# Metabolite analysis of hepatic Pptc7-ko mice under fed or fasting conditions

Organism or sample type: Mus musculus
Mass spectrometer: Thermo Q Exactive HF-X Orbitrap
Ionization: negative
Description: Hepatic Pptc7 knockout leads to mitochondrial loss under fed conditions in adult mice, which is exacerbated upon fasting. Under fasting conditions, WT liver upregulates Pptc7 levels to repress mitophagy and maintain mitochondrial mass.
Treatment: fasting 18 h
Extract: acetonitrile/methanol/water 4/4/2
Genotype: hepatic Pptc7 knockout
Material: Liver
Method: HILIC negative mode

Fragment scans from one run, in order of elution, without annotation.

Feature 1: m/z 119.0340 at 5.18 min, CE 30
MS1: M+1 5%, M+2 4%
{59.0128, 34},{61.9871, 25},{62.8932, 12},{79.9564, 100}

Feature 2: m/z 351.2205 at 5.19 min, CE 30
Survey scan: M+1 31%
{176.9287, 21},{194.9395, 11},{255.2331, 100},{269.2128, 7},{269.2487, 10},{273.1951, 30},{274.8813, 6},{292.8916, 8},{332.8452, 12},{351.2178, 61}

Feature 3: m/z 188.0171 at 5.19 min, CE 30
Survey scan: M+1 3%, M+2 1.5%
{61.9873, 100},{103.0392, 11},{188.0172, 3}

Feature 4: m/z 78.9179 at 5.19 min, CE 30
{78.8725, 2},{78.9179, 100},{78.9580, 1},{78.9621, 1},{78.9651, 1}

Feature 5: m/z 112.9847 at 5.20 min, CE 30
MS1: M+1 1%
{68.9947, 100},{112.9844, 6}

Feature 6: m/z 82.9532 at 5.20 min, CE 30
{55.0179, 1},{66.9582, 4},{82.9532, 100}

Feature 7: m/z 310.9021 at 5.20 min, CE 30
{274.8811, 100},{292.8917, 56}

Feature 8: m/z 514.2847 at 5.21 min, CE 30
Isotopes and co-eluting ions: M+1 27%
{513.7852, 1},{514.2849, 100}

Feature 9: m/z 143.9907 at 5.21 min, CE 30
{61.9873, 100},{71.9373, 4},{74.0237, 27},{101.0629, 4},{115.0029, 4},{125.9906, 11}

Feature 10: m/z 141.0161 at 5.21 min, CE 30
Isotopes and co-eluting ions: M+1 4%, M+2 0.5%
{59.0128, 100},{141.0199, 51}

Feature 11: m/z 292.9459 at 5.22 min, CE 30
{232.9247, 19},{274.8812, 100}

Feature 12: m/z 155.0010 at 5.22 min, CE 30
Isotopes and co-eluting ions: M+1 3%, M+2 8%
{59.0128, 100}

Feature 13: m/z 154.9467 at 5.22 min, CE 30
{59.0128, 100},{154.9467, 31}

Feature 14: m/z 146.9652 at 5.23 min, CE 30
{61.9873, 100}

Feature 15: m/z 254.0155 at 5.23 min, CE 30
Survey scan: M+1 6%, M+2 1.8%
{61.9874, 100}

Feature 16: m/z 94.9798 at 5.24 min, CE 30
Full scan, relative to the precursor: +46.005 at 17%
{76.9690, 100},{79.9564, 8},{94.9798, 72}

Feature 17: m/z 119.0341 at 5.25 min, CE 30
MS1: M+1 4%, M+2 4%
{59.0129, 37},{61.9874, 22},{79.9562, 100},{106.0637, 13}

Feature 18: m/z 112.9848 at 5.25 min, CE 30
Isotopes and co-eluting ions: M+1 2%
{68.9947, 100},{112.9844, 9}

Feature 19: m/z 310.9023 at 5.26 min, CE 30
{274.8811, 100},{292.8917, 56}

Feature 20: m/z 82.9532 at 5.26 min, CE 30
{66.9582, 4},{82.9532, 100}

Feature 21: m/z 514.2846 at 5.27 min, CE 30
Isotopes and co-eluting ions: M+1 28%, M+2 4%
{513.7848, 1},{514.2849, 100}

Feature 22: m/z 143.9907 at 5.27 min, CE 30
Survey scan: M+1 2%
{59.0703, 3},{61.9873, 100},{71.0128, 3},{74.0238, 25},{83.0129, 4},{100.0758, 6},{125.9905, 7}

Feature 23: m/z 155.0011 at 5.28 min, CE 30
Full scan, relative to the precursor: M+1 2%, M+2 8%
{59.0129, 100}

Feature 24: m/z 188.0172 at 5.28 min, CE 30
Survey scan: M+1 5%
{61.9873, 100},{103.0392, 11},{188.0173, 3}

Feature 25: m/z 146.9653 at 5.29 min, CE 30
{61.9873, 100}

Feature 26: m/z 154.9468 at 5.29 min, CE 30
{59.0128, 100},{154.9467, 32}

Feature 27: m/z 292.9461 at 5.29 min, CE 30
{232.9247, 19},{274.8811, 100}

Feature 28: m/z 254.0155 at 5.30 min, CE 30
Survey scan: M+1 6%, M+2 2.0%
{61.9873, 100}

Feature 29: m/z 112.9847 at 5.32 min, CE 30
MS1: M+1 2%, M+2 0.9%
{68.9947, 100},{112.9845, 8}

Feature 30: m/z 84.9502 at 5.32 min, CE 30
{68.9552, 3},{84.9502, 100}

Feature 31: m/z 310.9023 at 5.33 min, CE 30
{274.8812, 100},{292.8918, 57}

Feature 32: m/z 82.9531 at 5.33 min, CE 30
{66.9582, 4},{82.9532, 100}

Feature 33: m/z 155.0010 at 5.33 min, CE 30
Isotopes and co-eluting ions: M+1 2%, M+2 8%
{59.0128, 100}

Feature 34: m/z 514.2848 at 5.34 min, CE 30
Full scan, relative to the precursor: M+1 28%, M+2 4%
{513.5344, 1},{514.2849, 100}

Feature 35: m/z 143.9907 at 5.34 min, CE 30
{61.9873, 100},{74.0239, 29},{125.9909, 4}

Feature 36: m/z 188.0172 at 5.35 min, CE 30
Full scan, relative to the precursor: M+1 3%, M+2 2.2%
{61.9873, 100},{103.0391, 11},{188.0173, 3}

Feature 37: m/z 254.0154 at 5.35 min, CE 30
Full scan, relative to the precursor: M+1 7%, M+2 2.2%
{61.9873, 100}

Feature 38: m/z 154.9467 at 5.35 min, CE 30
{59.0128, 100},{154.9467, 32}

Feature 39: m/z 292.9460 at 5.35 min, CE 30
{232.9247, 18},{274.8812, 100}

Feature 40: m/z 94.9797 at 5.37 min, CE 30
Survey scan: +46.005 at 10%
{76.9690, 100},{79.9564, 8},{94.9798, 69}

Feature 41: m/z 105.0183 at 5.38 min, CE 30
{57.0335, 100},{59.0378, 77},{59.0561, 13},{62.9653, 9},{64.0268, 10},{105.0183, 31}

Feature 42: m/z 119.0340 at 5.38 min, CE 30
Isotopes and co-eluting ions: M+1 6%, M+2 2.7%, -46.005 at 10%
{59.0128, 34},{61.9874, 22},{79.9565, 100}

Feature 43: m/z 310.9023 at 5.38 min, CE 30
{274.8812, 100},{292.8917, 57}

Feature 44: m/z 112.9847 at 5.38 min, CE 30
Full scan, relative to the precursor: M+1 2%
{68.9947, 100},{112.9846, 10}

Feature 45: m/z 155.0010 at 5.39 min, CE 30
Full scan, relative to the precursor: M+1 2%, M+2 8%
{59.0128, 100}

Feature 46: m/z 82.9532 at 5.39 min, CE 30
{66.9583, 4},{82.9533, 100}

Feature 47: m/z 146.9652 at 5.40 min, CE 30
{61.9873, 100}

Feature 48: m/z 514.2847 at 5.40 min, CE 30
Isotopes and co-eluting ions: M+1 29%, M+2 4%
{514.2849, 100}

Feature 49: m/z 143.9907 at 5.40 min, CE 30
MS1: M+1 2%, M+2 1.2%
{56.0627, 3},{61.9873, 100},{65.9232, 3},{71.0128, 3},{74.0238, 30},{100.0756, 5},{116.0836, 3},{125.9905, 3}

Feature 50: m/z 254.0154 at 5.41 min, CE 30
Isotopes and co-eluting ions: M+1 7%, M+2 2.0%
{61.9873, 100}

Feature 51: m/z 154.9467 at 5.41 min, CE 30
{59.0128, 100},{154.9466, 27}

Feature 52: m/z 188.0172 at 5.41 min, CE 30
{61.9873, 100},{103.0391, 11},{188.0173, 3}

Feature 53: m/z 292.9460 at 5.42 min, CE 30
{232.9247, 18},{274.8812, 100}

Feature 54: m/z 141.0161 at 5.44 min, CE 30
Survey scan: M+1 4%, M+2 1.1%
{59.0128, 100},{141.0200, 38}

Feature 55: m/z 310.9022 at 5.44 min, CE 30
{274.8812, 100},{292.8917, 56}

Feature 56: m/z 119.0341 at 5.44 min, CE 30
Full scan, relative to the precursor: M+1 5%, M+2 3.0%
{59.0128, 33},{79.9564, 100},{93.0609, 12}

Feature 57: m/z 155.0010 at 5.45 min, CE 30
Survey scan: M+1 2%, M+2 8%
{59.0128, 100}

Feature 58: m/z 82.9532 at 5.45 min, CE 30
{66.9582, 4},{82.9532, 100}

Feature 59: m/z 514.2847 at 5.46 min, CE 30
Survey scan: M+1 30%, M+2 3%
{514.2849, 100}

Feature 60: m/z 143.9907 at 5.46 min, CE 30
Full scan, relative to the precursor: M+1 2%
{61.9873, 100},{65.9654, 4},{72.0161, 4},{74.0237, 27},{112.1491, 3},{114.0189, 4},{125.9905, 4}

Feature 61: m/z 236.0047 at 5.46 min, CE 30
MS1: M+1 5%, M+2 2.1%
{59.0128, 5},{61.9873, 100},{142.9978, 7},{217.9094, 4}

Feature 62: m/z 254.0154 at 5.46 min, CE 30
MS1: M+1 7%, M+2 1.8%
{61.9873, 100}

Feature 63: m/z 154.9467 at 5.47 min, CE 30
{59.0128, 100},{154.9467, 26}

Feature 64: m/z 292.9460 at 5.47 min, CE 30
{232.9247, 18},{274.8812, 100}

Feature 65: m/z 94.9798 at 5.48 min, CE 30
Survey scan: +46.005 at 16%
{76.9690, 100},{79.9564, 7},{94.9798, 67}

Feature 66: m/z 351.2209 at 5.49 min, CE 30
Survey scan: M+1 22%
{176.9287, 6},{194.9394, 6},{254.9067, 3},{255.2331, 100},{269.2487, 4},{273.1952, 6},{274.8813, 5},{292.8918, 6},{332.8448, 9},{351.2168, 18}

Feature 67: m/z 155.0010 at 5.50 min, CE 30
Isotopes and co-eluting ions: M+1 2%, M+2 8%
{59.0128, 100}

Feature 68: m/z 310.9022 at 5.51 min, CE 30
{274.8812, 100},{292.8918, 56}

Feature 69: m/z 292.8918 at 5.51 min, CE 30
{232.9245, 17},{274.8811, 100},{292.8916, 22}

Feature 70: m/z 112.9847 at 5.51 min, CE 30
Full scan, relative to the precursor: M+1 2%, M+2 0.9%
{68.9947, 100},{112.9845, 7}

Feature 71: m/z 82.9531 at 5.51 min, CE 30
{66.9582, 4},{82.9532, 100}

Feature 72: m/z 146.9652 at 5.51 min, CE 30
{61.9873, 100}

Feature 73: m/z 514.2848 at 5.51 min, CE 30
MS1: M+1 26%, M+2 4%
{514.2851, 100}

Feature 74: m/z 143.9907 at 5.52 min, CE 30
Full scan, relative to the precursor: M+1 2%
{61.9873, 100},{74.0237, 28},{136.0185, 3}

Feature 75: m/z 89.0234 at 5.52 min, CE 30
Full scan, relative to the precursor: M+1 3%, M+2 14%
{62.0026, 1},{71.0128, 2},{87.0078, 1},{89.0235, 100}

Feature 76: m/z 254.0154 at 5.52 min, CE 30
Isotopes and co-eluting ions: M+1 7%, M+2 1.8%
{61.9873, 100}

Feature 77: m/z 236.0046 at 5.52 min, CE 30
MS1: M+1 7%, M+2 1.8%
{59.0128, 5},{61.9873, 100},{142.9978, 7},{217.9093, 5}

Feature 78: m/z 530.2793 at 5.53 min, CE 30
{74.0693, 5},{190.2385, 5},{360.7437, 5},{530.2804, 100}

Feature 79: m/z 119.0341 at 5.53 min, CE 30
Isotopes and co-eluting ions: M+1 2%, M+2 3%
{59.0128, 34},{61.9872, 16},{67.0910, 12},{79.9563, 100}

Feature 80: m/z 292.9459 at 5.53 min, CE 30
{232.9247, 17},{274.8811, 100}

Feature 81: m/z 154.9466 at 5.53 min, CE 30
{59.0128, 100},{154.9467, 25}

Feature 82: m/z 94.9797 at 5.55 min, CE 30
{76.9691, 100},{79.9565, 8},{94.9798, 70}

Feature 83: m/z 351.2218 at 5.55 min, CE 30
{176.9287, 8},{194.9395, 7},{255.2332, 100},{269.2122, 5},{269.2484, 7},{273.1954, 6},{274.8810, 7},{292.8924, 4},{332.8450, 10},{351.2177, 12}

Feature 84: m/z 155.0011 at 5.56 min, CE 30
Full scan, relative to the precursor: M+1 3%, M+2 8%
{59.0128, 100}

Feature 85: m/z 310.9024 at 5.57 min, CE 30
{274.8812, 100},{292.8918, 55}

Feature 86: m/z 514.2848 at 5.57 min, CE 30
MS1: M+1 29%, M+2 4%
{514.2850, 100}

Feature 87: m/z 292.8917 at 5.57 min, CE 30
{232.9248, 17},{274.8813, 100},{292.8919, 23}

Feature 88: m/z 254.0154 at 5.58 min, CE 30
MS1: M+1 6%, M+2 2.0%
{61.9873, 100}

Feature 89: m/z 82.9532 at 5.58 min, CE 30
{66.9582, 4},{82.9532, 100}

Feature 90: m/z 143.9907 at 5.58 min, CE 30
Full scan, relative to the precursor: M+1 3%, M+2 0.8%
{61.9873, 100},{65.9649, 3},{74.0237, 39},{85.8876, 4},{93.0910, 4},{137.1093, 4}

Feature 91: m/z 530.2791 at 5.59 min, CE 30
{61.9874, 5},{71.0157, 4},{71.0180, 5},{71.9912, 4},{158.1916, 5},{230.8899, 8},{391.2642, 5},{413.8242, 7},{489.3524, 4},{530.2801, 100}

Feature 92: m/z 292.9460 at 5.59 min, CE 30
{232.9247, 18},{274.8812, 100}

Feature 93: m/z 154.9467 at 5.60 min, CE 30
{59.0129, 100},{154.9467, 25}

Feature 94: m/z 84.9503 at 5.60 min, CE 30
{68.9552, 3},{84.9502, 100}

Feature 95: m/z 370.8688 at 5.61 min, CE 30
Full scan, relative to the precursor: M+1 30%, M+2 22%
{274.8810, 2},{292.8919, 2},{352.8582, 16},{370.8690, 100}

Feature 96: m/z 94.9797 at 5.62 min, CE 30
{76.9690, 100},{79.9564, 7},{94.9798, 69}

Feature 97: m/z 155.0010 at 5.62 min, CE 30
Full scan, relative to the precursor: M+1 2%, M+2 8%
{59.0128, 100}

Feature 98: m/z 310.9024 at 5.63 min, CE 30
{274.8811, 100},{292.8917, 61}

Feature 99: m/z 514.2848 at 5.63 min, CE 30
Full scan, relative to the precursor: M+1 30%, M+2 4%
{513.5278, 1},{514.2849, 100}

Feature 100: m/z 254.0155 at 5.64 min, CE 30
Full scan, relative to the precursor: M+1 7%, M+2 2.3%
{61.9873, 100}
